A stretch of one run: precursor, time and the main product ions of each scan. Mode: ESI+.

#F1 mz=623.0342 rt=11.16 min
|m/z (Th)|RA|
|-----|-----|
|115.9622|14|
|149.9413|9|
|167.0058|9|
|204.9815|10|
|290.0023|11|
|290.9370|17|
|291.9406|12|
|331.0107|11|
|331.9596|13|
|334.3005|13|
|349.9968|9|
|352.9406|15|
|393.9703|23|
|395.0286|10|
|413.9738|17|
|415.9773|15|
|477.9873|16|
|478.9828|22|
|540.0066|75|
|540.9971|14|
|558.0170|29|
|623.0313|100|

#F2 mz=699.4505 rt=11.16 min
|m/z (Th)|RA|
|-----|-----|
|115.0823|10|
|217.9680|7|
|222.9766|7|
|349.2738|9|
|355.9934|8|
|373.2378|10|
|396.0957|8|
|413.2783|10|
|438.2896|7|
|475.2032|6|
|493.0065|6|
|513.0057|6|
|565.0170|8|
|567.2192|7|
|616.9404|8|
|630.9742|7|
|642.3715|8|
|650.5997|9|
|681.6716|10|
|697.3312|15|
|697.4349|13|
|699.4524|100|

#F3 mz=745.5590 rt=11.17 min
|m/z (Th)|RA|
|-----|-----|
|151.1451|4|
|169.0517|5|
|195.0012|12|
|195.9997|5|
|198.0833|3|
|326.0457|3|
|409.1802|8|
|411.2220|3|
|463.2241|3|
|477.1974|3|
|503.3032|3|
|504.3419|3|
|521.3044|14|
|523.3177|5|
|569.2867|4|
|600.1283|3|
|633.4390|24|
|634.4245|16|
|635.4397|27|
|636.4487|11|
|687.4586|3|
|745.5591|100|

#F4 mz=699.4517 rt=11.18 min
|m/z (Th)|RA|
|-----|-----|
|133.0245|20|
|158.9627|27|
|177.0086|10|
|226.9499|12|
|247.0923|13|
|259.0814|6|
|271.0579|9|
|341.0222|8|
|350.2066|11|
|414.2690|12|
|451.7292|9|
|465.2352|14|
|475.2173|8|
|494.9499|8|
|533.3230|7|
|626.5784|11|
|631.0881|7|
|633.1641|7|
|635.2889|7|
|696.5381|8|
|697.6780|11|
|699.4507|100|

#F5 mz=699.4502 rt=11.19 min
|m/z (Th)|RA|
|-----|-----|
|117.9576|8|
|152.1193|11|
|158.9601|8|
|190.9432|6|
|219.1076|8|
|290.9637|9|
|301.1375|6|
|374.9996|7|
|387.0241|6|
|394.9923|7|
|412.0401|7|
|433.2162|7|
|446.9836|6|
|451.9605|9|
|561.3995|8|
|600.5051|6|
|632.9628|8|
|675.4692|6|
|696.0598|6|
|696.5367|13|
|697.4435|8|
|699.4530|100|

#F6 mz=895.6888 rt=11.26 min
|m/z (Th)|RA|
|-----|-----|
|160.9762|8|
|173.0942|9|
|204.0278|9|
|333.1688|10|
|333.9216|11|
|339.8685|11|
|341.0280|10|
|372.0434|8|
|381.0083|10|
|422.9652|15|
|430.8213|8|
|449.3361|15|
|513.0343|11|
|523.4584|8|
|525.1481|12|
|551.1686|14|
|556.9930|9|
|571.0579|10|
|661.0425|16|
|700.4365|9|
|727.4092|9|
|895.6843|100|

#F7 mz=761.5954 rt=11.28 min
|m/z (Th)|RA|
|-----|-----|
|105.0684|21|
|120.9886|21|
|147.0188|17|
|158.9636|30|
|176.0593|17|
|195.0027|23|
|212.0811|22|
|224.1541|19|
|250.9992|17|
|291.1489|23|
|297.2004|33|
|477.2952|17|
|557.0052|18|
|609.0516|18|
|638.4364|18|
|650.3891|17|
|702.5666|17|
|718.9756|25|
|759.0900|25|
|759.2073|27|
|759.5259|19|
|761.5916|100|

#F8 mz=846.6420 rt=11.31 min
|m/z (Th)|RA|
|-----|-----|
|158.9610|10|
|186.9099|5|
|283.2570|12|
|297.8646|5|
|311.0898|9|
|333.1376|7|
|359.2448|6|
|371.1541|6|
|397.0234|7|
|428.0238|6|
|521.3082|5|
|523.2565|5|
|529.0261|6|
|559.4971|6|
|604.4575|10|
|609.0360|7|
|646.9918|5|
|670.5136|6|
|704.5381|9|
|779.5148|5|
|844.0496|11|
|846.6362|100|

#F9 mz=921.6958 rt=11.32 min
|m/z (Th)|RA|
|-----|-----|
|129.9787|12|
|158.9641|10|
|226.9466|14|
|240.9583|11|
|265.9578|14|
|279.0784|17|
|286.9455|8|
|326.8586|8|
|526.8729|8|
|539.0820|10|
|551.2091|7|
|587.0105|11|
|619.0417|13|
|689.0416|11|
|701.0426|8|
|701.8110|13|
|786.9835|11|
|828.0063|9|
|861.9302|17|
|917.2974|7|
|919.1069|12|
|921.6928|100|

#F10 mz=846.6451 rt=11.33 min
|m/z (Th)|RA|
|-----|-----|
|106.9652|10|
|208.9136|7|
|246.9163|8|
|280.2669|8|
|282.0993|9|
|318.9935|10|
|327.2238|10|
|391.0240|10|
|408.1957|9|
|436.9817|9|
|507.0148|7|
|521.3057|10|
|576.9933|11|
|605.4789|8|
|714.4683|7|
|734.5000|14|
|843.5734|10|
|843.6497|10|
|844.0485|10|
|844.5385|7|
|845.0350|9|
|846.6349|100|

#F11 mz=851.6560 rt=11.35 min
|m/z (Th)|RA|
|-----|-----|
|205.0438|8|
|226.9467|9|
|280.9991|8|
|284.2676|17|
|356.0165|8|
|410.3058|8|
|421.1554|14|
|437.9166|8|
|447.8997|11|
|449.0582|8|
|475.9972|8|
|673.0377|9|
|696.6429|8|
|700.4572|9|
|713.4521|14|
|725.0215|10|
|761.3337|8|
|793.9155|9|
|848.6768|10|
|849.5612|7|
|849.7425|11|
|851.6680|100|

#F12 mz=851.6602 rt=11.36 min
|m/z (Th)|RA|
|-----|-----|
|158.9595|11|
|226.9631|12|
|237.9994|11|
|259.2414|10|
|281.0401|11|
|292.9496|8|
|318.1376|9|
|355.0583|8|
|397.9833|12|
|565.0735|10|
|578.9977|9|
|681.2709|11|
|682.2742|13|
|700.4686|10|
|715.4894|9|
|756.4857|8|
|776.0142|11|
|784.9488|10|
|786.9669|8|
|806.2939|9|
|850.0613|11|
|851.6550|100|

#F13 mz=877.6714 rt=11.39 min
|m/z (Th)|RA|
|-----|-----|
|158.9567|9|
|158.9993|9|
|170.9650|12|
|226.9461|25|
|273.1032|12|
|296.9950|12|
|299.1360|12|
|329.0027|9|
|414.9215|12|
|451.0045|13|
|483.0432|10|
|512.1620|9|
|513.7841|9|
|580.3759|11|
|642.9816|9|
|696.5285|11|
|736.0142|9|
|767.4894|11|
|834.9650|15|
|873.1743|9|
|875.1264|12|
|877.6732|100|

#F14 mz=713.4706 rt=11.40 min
|m/z (Th)|RA|
|-----|-----|
|141.0485|16|
|158.9629|28|
|163.1055|9|
|208.9356|10|
|227.9373|16|
|274.9797|11|
|283.2509|10|
|292.9603|23|
|321.2383|9|
|373.9969|10|
|393.0563|9|
|458.1698|9|
|461.2410|9|
|505.3044|9|
|580.2200|10|
|586.2643|9|
|613.5275|13|
|648.3191|12|
|668.9735|10|
|711.4390|15|
|711.6777|9|
|713.4679|100|

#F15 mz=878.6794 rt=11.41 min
|m/z (Th)|RA|
|-----|-----|
|158.9605|14|
|205.9888|17|
|217.0999|17|
|226.9501|19|
|276.9535|22|
|309.1354|14|
|401.0733|23|
|483.2684|17|
|557.7533|13|
|576.9786|15|
|604.9791|13|
|639.9851|13|
|651.9908|13|
|677.0838|17|
|687.2735|15|
|740.6615|14|
|741.4755|16|
|809.3889|13|
|810.9877|13|
|820.9692|14|
|877.1517|13|
|878.6808|100|

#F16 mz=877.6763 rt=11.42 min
|m/z (Th)|RA|
|-----|-----|
|125.0831|7|
|217.1377|11|
|224.1208|7|
|265.0275|6|
|286.0773|6|
|307.0397|8|
|310.2738|6|
|315.8145|9|
|318.9925|9|
|336.2924|7|
|386.1465|10|
|464.0212|7|
|503.2243|8|
|510.8073|5|
|551.2687|12|
|578.9966|7|
|811.0450|5|
|813.0259|7|
|822.2493|9|
|839.0340|6|
|854.0445|6|
|877.6769|100|

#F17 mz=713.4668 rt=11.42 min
|m/z (Th)|RA|
|-----|-----|
|176.0698|19|
|205.0414|12|
|212.9912|12|
|220.1582|14|
|226.9476|9|
|233.0215|10|
|266.9380|9|
|301.1592|12|
|312.0704|13|
|339.9549|11|
|428.9946|19|
|442.8644|12|
|489.9780|13|
|507.9904|13|
|509.3539|9|
|511.0023|10|
|568.3837|10|
|646.9827|12|
|665.2945|10|
|711.4526|12|
|711.5053|10|
|713.4667|100|

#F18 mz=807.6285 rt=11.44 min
|m/z (Th)|RA|
|-----|-----|
|117.9583|17|
|129.9845|16|
|245.1542|7|
|247.1292|9|
|310.2739|5|
|320.9863|11|
|468.1069|9|
|508.9723|11|
|524.9979|11|
|669.5011|6|
|670.5096|8|
|691.4716|6|
|711.5440|9|
|737.5433|8|
|753.4005|7|
|764.9514|7|
|774.5805|13|
|782.8978|7|
|784.5052|9|
|805.5159|7|
|805.6193|8|
|807.6406|100|

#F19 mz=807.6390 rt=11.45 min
|m/z (Th)|RA|
|-----|-----|
|184.0287|8|
|185.0804|9|
|351.2226|12|
|355.1339|8|
|398.8987|9|
|416.9706|8|
|431.3709|11|
|479.2681|13|
|533.0282|10|
|577.4269|8|
|586.7123|11|
|587.1931|9|
|631.0001|9|
|670.5120|10|
|702.0541|11|
|708.4092|11|
|717.0973|8|
|733.6028|10|
|764.5098|10|
|765.0005|11|
|805.6095|10|
|807.6307|100|

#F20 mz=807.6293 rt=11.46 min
|m/z (Th)|RA|
|-----|-----|
|149.0657|16|
|158.9679|16|
|169.9834|11|
|172.0280|14|
|257.0439|9|
|265.9536|8|
|300.0493|12|
|300.9976|10|
|321.0092|10|
|463.3255|12|
|464.9865|10|
|537.1813|8|
|588.5454|10|
|607.0378|13|
|667.0820|18|
|728.0247|12|
|737.5387|8|
|740.0475|11|
|749.5100|12|
|763.5466|12|
|769.0118|16|
|807.6272|100|

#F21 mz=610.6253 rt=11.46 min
|m/z (Th)|RA|
|-----|-----|
|204.0806|7|
|281.2906|8|
|282.1835|11|
|282.2814|34|
|283.2790|57|
|299.3029|44|
|300.2979|16|
|306.8935|9|
|309.3262|20|
|310.3080|100|
|311.3114|9|
|327.3461|30|
|336.9841|8|
|368.0310|10|
|391.3593|9|
|487.3158|10|
|567.4503|13|
|592.2342|10|
|607.3911|10|
|608.7129|10|
|608.7725|19|
|609.0925|8|

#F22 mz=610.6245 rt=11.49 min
|m/z (Th)|RA|
|-----|-----|
|135.0002|11|
|162.9973|20|
|205.0430|19|
|281.2941|23|
|282.2825|100|
|299.3024|67|
|304.9708|23|
|309.3270|22|
|310.3051|60|
|311.3103|30|
|312.3109|13|
|327.3331|75|
|351.1476|11|
|355.0652|12|
|372.9912|12|
|412.9739|10|
|491.9752|16|
|543.3428|10|
|565.5602|65|
|566.5670|21|
|607.4137|11|
|608.4283|12|

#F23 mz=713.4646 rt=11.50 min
|m/z (Th)|RA|
|-----|-----|
|149.1332|6|
|186.1265|5|
|283.0513|3|
|297.0057|4|
|302.1701|3|
|320.2279|4|
|334.0680|3|
|407.1435|3|
|417.3158|4|
|455.2841|3|
|477.0120|3|
|512.0752|4|
|543.3190|5|
|587.5627|3|
|600.5775|5|
|615.4911|3|
|648.5446|3|
|658.5275|3|
|710.5090|3|
|711.4485|4|
|711.5783|3|
|713.4683|100|

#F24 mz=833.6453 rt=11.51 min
|m/z (Th)|RA|
|-----|-----|
|169.9906|8|
|230.0968|8|
|254.8914|5|
|291.1992|5|
|299.0595|5|
|309.0081|6|
|339.0188|9|
|401.0011|7|
|418.8469|6|
|427.0116|6|
|468.1538|7|
|559.5165|5|
|615.0004|5|
|645.4833|4|
|647.0160|4|
|665.2781|5|
|697.5408|4|
|712.5874|6|
|749.0044|4|
|768.4670|5|
|801.0444|7|
|833.6536|100|

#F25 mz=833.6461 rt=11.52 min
|m/z (Th)|RA|
|-----|-----|
|158.9597|3|
|216.9458|7|
|216.9868|3|
|244.9199|4|
|249.1686|6|
|279.0790|3|
|299.0606|3|
|341.9608|4|
|356.0703|4|
|373.1639|3|
|421.1534|3|
|451.2178|5|
|495.0932|3|
|588.8771|4|
|668.4907|4|
|678.9158|5|
|767.1392|4|
|767.4915|6|
|769.0500|3|
|769.2778|3|
|831.6042|4|
|833.6459|100|

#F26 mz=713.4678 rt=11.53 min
|m/z (Th)|RA|
|-----|-----|
|119.9477|4|
|119.9991|3|
|129.9839|3|
|130.9890|4|
|137.0715|4|
|142.9366|4|
|158.9682|7|
|175.9487|3|
|189.0072|3|
|197.0293|3|
|208.9658|4|
|216.8728|5|
|303.0203|5|
|433.0203|3|
|526.1971|4|
|558.9710|3|
|610.9917|3|
|641.3609|4|
|651.9679|3|
|669.0428|3|
|693.4928|3|
|713.4634|100|

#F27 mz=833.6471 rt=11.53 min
|m/z (Th)|RA|
|-----|-----|
|117.9582|9|
|174.0830|8|
|227.9552|7|
|299.0543|8|
|309.0247|6|
|351.1430|7|
|358.9559|6|
|359.2382|9|
|404.9770|6|
|417.2546|11|
|500.9818|8|
|587.5384|10|
|588.5487|10|
|597.0060|7|
|629.0092|6|
|701.0151|5|
|726.5468|7|
|762.4507|6|
|770.2934|6|
|830.0597|5|
|831.7570|6|
|833.6442|100|

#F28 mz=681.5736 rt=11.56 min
|m/z (Th)|RA|
|-----|-----|
|115.0500|22|
|115.0849|100|
|115.1278|24|
|116.0688|15|
|133.0927|13|
|144.9736|14|
|178.0542|17|
|191.0249|11|
|239.0963|15|
|248.9658|15|
|282.2940|26|
|350.2905|15|
|351.2996|12|
|352.2887|29|
|353.9120|11|
|369.3051|46|
|478.9989|11|
|517.0090|13|
|547.2686|11|
|615.0015|15|
|635.2755|11|
|679.4000|11|

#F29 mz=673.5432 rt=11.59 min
|m/z (Th)|RA|
|-----|-----|
|117.9565|15|
|136.0290|21|
|137.0544|13|
|138.0737|18|
|181.9506|13|
|234.1179|11|
|336.9930|12|
|354.9784|15|
|365.0309|12|
|390.2666|11|
|391.2967|11|
|404.9708|13|
|468.9799|13|
|492.9201|10|
|534.9473|16|
|542.9494|21|
|561.4061|12|
|563.4407|11|
|605.5072|25|
|657.5402|14|
|671.5044|13|
|673.5439|100|

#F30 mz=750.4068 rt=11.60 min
|m/z (Th)|RA|
|-----|-----|
|251.0258|6|
|259.2461|6|
|294.9470|7|
|361.1791|6|
|492.3916|6|
|527.1447|6|
|579.1108|6|
|580.3653|5|
|656.3127|6|
|660.2742|6|
|686.9915|5|
|693.3516|6|
|703.2720|6|
|705.5050|7|
|709.3876|100|
|710.3832|40|
|711.3807|39|
|712.0334|6|
|712.3843|16|
|713.3786|6|
|713.4711|11|
|748.4854|9|

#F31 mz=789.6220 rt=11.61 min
|m/z (Th)|RA|
|-----|-----|
|129.9918|9|
|161.0724|10|
|226.9514|9|
|241.1018|9|
|434.0094|7|
|449.0565|10|
|514.9963|13|
|520.9348|8|
|647.0954|10|
|655.2384|10|
|656.0292|8|
|656.2625|8|
|681.0897|12|
|681.9995|13|
|709.3640|7|
|723.2797|10|
|748.9594|7|
|785.9965|8|
|786.8282|13|
|786.9991|12|
|787.5386|9|
|789.6236|100|

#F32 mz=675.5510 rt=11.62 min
|m/z (Th)|RA|
|-----|-----|
|123.9497|21|
|137.0646|12|
|255.1526|16|
|260.9987|11|
|274.9747|15|
|384.0681|24|
|400.9889|20|
|404.0022|11|
|421.2218|11|
|433.2898|19|
|503.2048|15|
|559.4713|11|
|560.4847|12|
|561.4161|14|
|564.4218|22|
|606.2164|15|
|608.2733|14|
|610.0835|12|
|611.0596|14|
|673.4277|12|
|673.5451|80|
|675.5526|100|

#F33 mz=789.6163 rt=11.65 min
|m/z (Th)|RA|
|-----|-----|
|101.0706|7|
|129.9860|3|
|158.9624|4|
|176.0676|2|
|226.9504|3|
|280.9471|2|
|301.1134|3|
|327.2412|2|
|453.2444|2|
|481.0839|3|
|587.5479|3|
|591.2158|3|
|725.5441|4|
|726.1772|3|
|745.8712|2|
|756.4850|2|
|756.9677|2|
|785.7654|3|
|786.0056|7|
|787.0007|4|
|787.0439|3|
|789.6182|100|

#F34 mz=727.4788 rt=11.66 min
|m/z (Th)|RA|
|-----|-----|
|115.0853|8|
|209.0391|9|
|226.9505|9|
|269.0097|7|
|273.1504|7|
|394.9206|11|
|404.2876|8|
|436.9366|7|
|454.0136|7|
|511.1443|8|
|585.4663|10|
|684.6216|7|
|685.4333|23|
|687.4341|8|
|705.0379|8|
|724.2758|11|
|724.4503|8|
|725.1576|9|
|725.4673|22|
|725.5078|18|
|725.8235|9|
|727.4866|100|

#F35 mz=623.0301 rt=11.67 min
|m/z (Th)|RA|
|-----|-----|
|191.9603|13|
|203.9546|10|
|214.1822|10|
|227.0284|13|
|262.9855|9|
|285.9626|12|
|291.9973|13|
|311.9476|24|
|331.9493|14|
|333.3040|10|
|336.9679|12|
|373.9642|13|
|394.9756|9|
|411.9750|12|
|413.9780|16|
|415.9829|12|
|455.9991|13|
|475.9865|42|
|477.9854|19|
|487.9816|10|
|540.0067|100|
|621.4199|14|

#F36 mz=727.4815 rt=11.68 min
|m/z (Th)|RA|
|-----|-----|
|242.1464|10|
|398.8329|10|
|413.2770|7|
|413.3439|11|
|429.2487|9|
|465.0402|8|
|472.9967|8|
|545.7900|9|
|547.2848|7|
|550.9842|14|
|578.0125|7|
|621.5139|9|
|684.9878|11|
|685.4343|17|
|688.4235|10|
|704.4548|8|
|712.5516|8|
|724.8524|14|
|725.4691|21|
|725.5489|13|
|725.8295|33|
|727.4794|100|

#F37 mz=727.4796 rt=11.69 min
|m/z (Th)|RA|
|-----|-----|
|178.9688|7|
|371.0466|7|
|406.3369|8|
|413.2638|7|
|424.8708|9|
|449.2559|7|
|451.7813|7|
|466.2610|7|
|530.9715|7|
|532.5150|11|
|547.0098|8|
|585.4947|8|
|600.9611|8|
|656.2335|7|
|685.4390|24|
|686.4393|20|
|705.0073|6|
|719.6625|7|
|724.8276|12|
|725.1738|13|
|725.4587|32|
|727.4860|100|

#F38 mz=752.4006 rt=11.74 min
|m/z (Th)|RA|
|-----|-----|
|229.1160|10|
|426.3191|13|
|429.9743|11|
|453.2198|17|
|454.2227|10|
|465.0358|21|
|620.0874|11|
|691.4702|10|
|692.5005|11|
|706.5092|10|
|707.5092|12|
|709.3707|100|
|710.3743|46|
|711.3899|63|
|712.3755|11|
|713.4018|22|
|713.4540|66|
|714.4755|34|
|714.5605|12|
|749.2479|21|
|750.2659|14|
|750.7896|13|

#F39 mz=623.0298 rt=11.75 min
|m/z (Th)|RA|
|-----|-----|
|117.9611|26|
|184.0999|13|
|237.2202|13|
|267.9405|14|
|269.9383|12|
|269.9955|14|
|317.0015|12|
|391.9666|20|
|392.0450|12|
|393.9695|26|
|413.9805|24|
|415.9684|12|
|416.9739|18|
|455.9785|14|
|475.9898|35|
|477.9886|78|
|478.9872|13|
|540.0030|67|
|541.0038|23|
|558.0215|51|
|621.4102|16|
|623.0325|100|

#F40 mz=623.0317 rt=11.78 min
|m/z (Th)|RA|
|-----|-----|
|123.0067|9|
|248.9814|9|
|249.9380|10|
|254.9348|8|
|269.9466|9|
|277.9161|9|
|305.0601|8|
|331.9497|13|
|336.9603|10|
|351.0021|8|
|369.3007|8|
|393.9829|11|
|413.9744|8|
|415.9742|14|
|450.2972|8|
|477.9919|27|
|519.0547|10|
|539.9571|8|
|540.0114|65|
|541.0034|13|
|558.0158|33|
|623.0346|100|

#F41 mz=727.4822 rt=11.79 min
|m/z (Th)|RA|
|-----|-----|
|192.9861|2|
|259.0591|2|
|266.0436|2|
|305.1343|2|
|351.0663|2|
|358.2346|2|
|380.2917|2|
|563.4951|2|
|648.0059|2|
|655.3781|3|
|663.9829|2|
|685.3647|2|
|685.4190|5|
|685.4763|2|
|686.4248|2|
|704.4576|2|
|724.4254|2|
|725.1767|5|
|725.4709|6|
|725.5187|3|
|725.9620|2|
|727.4838|100|

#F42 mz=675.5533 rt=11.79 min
|m/z (Th)|RA|
|-----|-----|
|137.0779|19|
|139.9562|16|
|184.9810|12|
|245.0704|12|
|264.9823|16|
|267.9812|11|
|284.9530|11|
|322.2780|12|
|377.3102|11|
|391.2961|17|
|395.3311|13|
|437.1580|12|
|501.1988|10|
|515.3452|17|
|561.4018|10|
|563.4311|17|
|607.9451|10|
|628.2034|14|
|632.0300|12|
|673.5281|17|
|673.5822|22|
|675.5511|100|

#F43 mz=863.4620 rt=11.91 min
|m/z (Th)|RA|
|-----|-----|
|132.9816|12|
|142.9840|19|
|158.9607|13|
|160.9638|13|
|282.9402|12|
|331.0025|15|
|382.9862|9|
|571.0175|18|
|594.9777|11|
|608.9427|9|
|695.0229|9|
|725.5406|14|
|726.5182|11|
|727.4818|100|
|728.4824|83|
|729.4835|16|
|738.9244|11|
|751.4089|12|
|754.9533|10|
|795.3695|11|
|860.2388|10|
|861.6473|11|

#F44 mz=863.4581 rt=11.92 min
|m/z (Th)|RA|
|-----|-----|
|205.0427|15|
|267.0918|11|
|436.9787|15|
|499.1805|11|
|586.9470|12|
|589.9556|14|
|605.0524|11|
|618.0449|16|
|625.9241|12|
|686.4312|11|
|725.4678|10|
|727.4249|11|
|727.4794|100|
|728.4247|20|
|728.4886|41|
|729.4802|20|
|793.5032|11|
|795.3452|10|
|804.5726|10|
|807.2190|12|
|825.9647|10|
|859.6129|13|

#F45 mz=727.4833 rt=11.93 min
|m/z (Th)|RA|
|-----|-----|
|172.0321|1|
|198.9543|1|
|200.9670|1|
|218.9086|1|
|254.9648|1|
|268.3098|1|
|269.1563|1|
|357.2328|1|
|364.1849|1|
|413.2687|1|
|581.3731|1|
|585.4393|1|
|641.3543|1|
|685.4155|1|
|685.4683|1|
|723.7382|1|
|724.8185|3|
|725.1757|1|
|725.5047|3|
|725.5531|1|
|725.8216|1|
|727.4780|100|

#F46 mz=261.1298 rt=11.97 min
|m/z (Th)|RA|
|-----|-----|
|164.0649|4|
|178.1136|7|
|183.0847|6|
|202.1563|14|
|203.1574|13|
|228.8395|7|
|258.2755|8|
|261.1311|100|

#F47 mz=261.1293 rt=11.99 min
|m/z (Th)|RA|
|-----|-----|
|145.1006|9|
|151.0716|13|
|177.1159|3|
|199.1239|8|
|202.8683|10|
|215.1014|7|
|231.0823|10|
|261.1275|100|

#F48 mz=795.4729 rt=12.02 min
|m/z (Th)|RA|
|-----|-----|
|137.9189|9|
|409.3275|9|
|414.2743|7|
|421.1572|6|
|522.9813|5|
|540.9953|9|
|574.9904|6|
|579.3170|8|
|619.4101|12|
|643.0208|7|
|666.4685|9|
|688.9554|6|
|709.5627|9|
|722.4872|6|
|725.5418|5|
|727.4830|100|
|728.3159|10|
|728.4799|39|
|729.4873|5|
|747.4845|8|
|793.4867|19|
|793.5706|6|

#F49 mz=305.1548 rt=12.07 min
|m/z (Th)|RA|
|-----|-----|
|180.0607|8|
|195.0312|5|
|243.8932|10|
|245.8882|4|
|305.1588|100|

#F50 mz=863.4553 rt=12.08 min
|m/z (Th)|RA|
|-----|-----|
|158.9650|8|
|170.9541|8|
|220.9673|8|
|257.0841|7|
|261.1246|7|
|326.2813|7|
|355.1537|11|
|444.9690|8|
|503.9850|6|
|556.9768|8|
|574.9967|7|
|591.0052|7|
|640.8904|8|
|675.3207|7|
|724.4531|9|
|727.4769|100|
|727.5570|14|
|728.3929|6|
|728.4717|50|
|729.4992|12|
|730.4177|8|
|795.2254|10|

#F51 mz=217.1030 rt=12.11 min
|m/z (Th)|RA|
|-----|-----|
|137.0970|10|
|160.0951|11|
|163.0931|6|
|199.1195|8|
|217.1034|100|

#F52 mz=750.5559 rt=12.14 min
|m/z (Th)|RA|
|-----|-----|
|123.1163|10|
|127.1452|10|
|180.8718|9|
|185.9922|8|
|251.0106|11|
|304.9764|18|
|324.9644|10|
|384.8297|9|
|427.2736|9|
|453.2190|43|
|454.2148|14|
|476.7411|9|
|489.7722|10|
|554.0154|10|
|579.3619|47|
|580.3581|19|
|581.3793|9|
|597.4548|8|
|705.4996|100|
|706.5010|42|
|725.8408|10|
|747.4701|9|

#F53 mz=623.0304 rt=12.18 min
|m/z (Th)|RA|
|-----|-----|
|186.9581|5|
|206.9670|5|
|212.9148|5|
|291.9417|6|
|331.9557|5|
|336.9514|5|
|351.9604|11|
|352.9443|6|
|353.9530|7|
|371.9658|5|
|373.9618|5|
|393.9731|16|
|413.9816|16|
|415.9714|12|
|455.9852|21|
|475.9982|13|
|477.9919|32|
|478.9830|8|
|540.0072|100|
|541.0081|13|
|558.0198|17|
|623.0295|80|

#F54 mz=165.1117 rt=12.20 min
|m/z (Th)|RA|
|-----|-----|
|121.0769|14|
|123.0753|19|
|123.0870|19|
|124.0851|100|
|125.1184|20|
|137.0664|14|
|147.0901|9|
|148.0847|37|
|163.1187|42|

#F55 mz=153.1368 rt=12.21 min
|m/z (Th)|RA|
|-----|-----|
|95.0749|9|
|96.0809|8|
|109.0731|8|
|111.0896|23|
|122.0739|10|
|136.0956|12|
|137.0766|7|
|137.0979|6|
|153.1378|100|

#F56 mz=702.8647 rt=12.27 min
|m/z (Th)|RA|
|-----|-----|
|137.0676|26|
|158.9655|26|
|216.9153|10|
|216.9690|12|
|226.9506|100|
|239.2370|12|
|294.9405|15|
|362.9175|18|
|362.9529|12|
|371.8341|10|
|377.3156|12|
|378.8122|12|
|412.7577|10|
|413.7870|11|
|430.8456|15|
|498.7413|11|
|537.5339|10|
|561.7444|11|
|562.7023|10|
|563.4990|16|
|564.5234|10|
|574.7958|11|

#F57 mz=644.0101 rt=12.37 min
|m/z (Th)|RA|
|-----|-----|
|124.0761|15|
|163.0748|12|
|191.0687|12|
|211.0125|11|
|228.9505|8|
|244.8377|7|
|270.1139|11|
|279.8665|8|
|303.0244|12|
|392.7568|13|
|392.8146|10|
|413.9736|8|
|431.7183|11|
|439.7000|10|
|452.7718|10|
|497.8648|14|
|523.0417|14|
|541.0023|16|
|542.6882|14|
|606.4567|12|
|622.4916|8|
|644.0117|100|

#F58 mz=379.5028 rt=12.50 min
|m/z (Th)|RA|
|-----|-----|
|103.8781|17|
|115.9576|100|
|117.9938|11|
|133.9673|12|
|133.9865|13|
|137.9640|14|
|247.9470|16|
|250.9253|12|
|274.9607|17|
|278.8415|16|
|278.9502|16|
|285.9426|10|
|289.9440|13|
|295.9753|15|
|296.9706|20|
|310.9377|12|
|310.9869|12|
|313.2099|10|
|318.9763|15|
|319.9917|11|
|331.9574|11|
|355.0020|11|

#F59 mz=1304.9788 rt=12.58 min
|m/z (Th)|RA|
|-----|-----|
|230.8967|6|
|622.0433|5|
|679.2213|4|
|683.9539|16|
|684.9575|5|
|685.8745|5|
|685.9788|4|
|701.9652|100|
|702.9812|22|
|703.9650|72|
|704.9606|5|
|711.8696|5|
|711.9566|36|
|712.9506|8|
|713.9693|15|
|721.9611|5|
|739.9556|5|
|759.9775|4|
|770.5237|5|
|867.8963|6|
|903.0927|4|
|993.6608|6|

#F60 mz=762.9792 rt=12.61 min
|m/z (Th)|RA|
|-----|-----|
|230.8860|18|
|466.8974|8|
|477.9891|10|
|504.8546|7|
|540.0082|21|
|602.0244|51|
|602.3424|8|
|603.0234|12|
|622.0400|13|
|657.9590|8|
|675.9717|13|
|677.9628|100|
|678.9581|18|
|695.9760|65|
|696.9803|23|
|705.9808|7|
|719.9456|12|
|721.9470|78|
|722.9740|28|
|723.9478|8|
|739.9727|42|
|740.9503|9|

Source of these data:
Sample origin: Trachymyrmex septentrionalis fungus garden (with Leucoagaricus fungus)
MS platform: maXis
Study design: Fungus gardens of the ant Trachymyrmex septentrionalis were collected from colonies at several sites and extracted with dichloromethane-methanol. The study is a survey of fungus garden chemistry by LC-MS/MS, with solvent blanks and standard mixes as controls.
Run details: extract: dichloromethane-methanol 2:1; material: fungus garden; health: healthy; setting: North Carolina (colony collection site); method: UPLC C18 reversed phase, maXis Q-TOF, ESI positive; latitude and longitude as deposited: 34.39 N, 79.00 W
Dataset: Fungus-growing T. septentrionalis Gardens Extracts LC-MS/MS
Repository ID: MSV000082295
